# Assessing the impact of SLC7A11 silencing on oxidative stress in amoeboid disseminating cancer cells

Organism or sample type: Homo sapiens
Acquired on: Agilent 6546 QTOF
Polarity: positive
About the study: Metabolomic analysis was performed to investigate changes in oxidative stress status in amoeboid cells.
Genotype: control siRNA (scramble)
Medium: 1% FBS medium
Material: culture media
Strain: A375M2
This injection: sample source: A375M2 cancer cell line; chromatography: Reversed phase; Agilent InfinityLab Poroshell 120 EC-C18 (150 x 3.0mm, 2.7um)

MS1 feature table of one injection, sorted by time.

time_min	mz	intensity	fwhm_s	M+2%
1.04	198.961	2.0e4	23	-
1.04	1254.726	1.6e4	27	-
1.04	112.954	5.2e3	36	-
1.06	178.974	1.1e4	33	-
1.06	1430.688	1.0e4	30	21
1.09	1100.743	1.6e4	45	-
1.09	1452.669	8.9e3	38	-
1.09	923.006	7.7e3	106	-
1.09	1232.746	6.3e3	23	-
1.11	1094.730	2.7e4	33	-
1.11	1468.635	1.2e4	38	-
1.11	160.964	8.5e3	38	-
1.11	1102.743	5.3e3	20	-
1.13	1078.764	2.5e4	33	-
1.13	1292.672	1.9e4	40	-
1.13	1270.693	1.1e4	32	15
1.14	1490.613	5.6e3	26	-
1.16	568.845	6.6e3	57	-
1.16	1628.626	5.3e3	25	41
1.18	962.735	5.7e3	7	-
1.18	180.939	5.4e3	93	-
1.18	1468.665	5.3e3	6	-
1.19	1606.650	5.5e3	25	-
1.21	922.004	2.8e4	108	-
1.23	1276.706	1.4e4	39	-
1.23	1314.659	6.3e3	30	-
1.24	1430.699	7.8e3	10	-
1.24	552.874	6.1e3	8	-
1.28	214.926	1.2e4	8	-
1.28	1298.686	5.8e3	47	-
1.29	419.085	7.8e3	48	-
1.31	1132.676	9.1e3	60	-
1.33	940.747	1.9e4	64	18
1.33	198.961	1.9e4	40	-
1.34	1116.709	2.0e4	50	-
1.34	572.857	1.8e4	75	-
1.34	924.782	1.7e4	52	-
1.34	1314.651	8.1e3	56	-
1.34	551.867	7.1e3	46	-
1.34	1490.615	6.5e3	39	-
1.36	375.904	1.2e4	78	-
1.39	946.762	7.8e3	51	-
1.39	942.729	5.4e3	43	-
1.41	1122.724	6.7e3	49	-
1.46	372.869	2.7e4	104	-
1.46	748.819	1.6e4	57	-
1.49	392.883	7.6e3	103	-
1.53	764.785	2.5e4	62	-
1.53	1138.690	9.8e3	42	-
1.53	574.834	6.1e3	64	-
1.54	956.714	1.2e4	64	-
1.56	396.895	2.4e4	67	-
1.56	356.892	1.1e4	86	-
1.56	1154.669	5.2e3	12	-
1.58	120.953	5.7e3	63	-
1.61	588.823	3.2e4	80	-
1.63	770.801	9.1e3	46	-
1.63	1330.619	5.3e3	40	-
1.63	574.827	5.2e3	6	-
1.66	962.728	1.1e4	47	18
1.68	104.106	5.8e3	51	-
1.71	978.694	7.7e3	52	-
1.71	984.707	5.9e3	47	-
1.73	786.766	1.1e4	64	-
1.74	180.929	3.0e4	98	-
1.74	123.054	7.6e3	84	-
1.74	1154.655	5.3e3	49	-
1.76	780.751	1.5e4	63	-
1.76	414.839	7.6e3	18	-
1.76	1138.710	5.7e3	14	-
1.81	214.926	1.9e4	8	-
1.84	604.790	1.9e4	73	-
1.86	418.877	1.0e4	75	-
1.86	594.839	9.2e3	71	-
1.86	182.926	6.1e3	50	-
1.88	802.731	9.7e3	40	-
1.88	394.872	6.8e3	103	-
1.94	616.820	5.3e3	65	-
1.99	610.805	1.6e4	71	-
1.99	202.923	1.6e4	80	-
2.01	200.899	7.0e3	66	-
2.03	962.739	7.5e3	12	-
2.04	196.916	1.6e4	81	-
2.08	808.748	6.8e3	65	-
2.09	214.927	2.0e4	18	-
2.11	1000.674	5.3e3	64	-
2.16	940.760	5.7e3	8	-
2.18	198.961	7.6e3	8	-
2.19	818.699	6.2e3	59	-
2.19	409.852	5.7e3	22	-
2.23	394.849	8.3e3	70	-
2.23	181.930	7.0e3	12	-
2.28	802.731	8.1e3	27	-
2.28	940.744	5.3e3	18	-
2.29	406.852	1.2e4	64	-
2.29	396.897	1.0e4	8	-
2.29	236.908	5.9e3	27	-
2.31	374.915	1.3e4	23	-
2.31	444.799	8.3e3	53	-
2.31	376.903	7.4e3	9	-
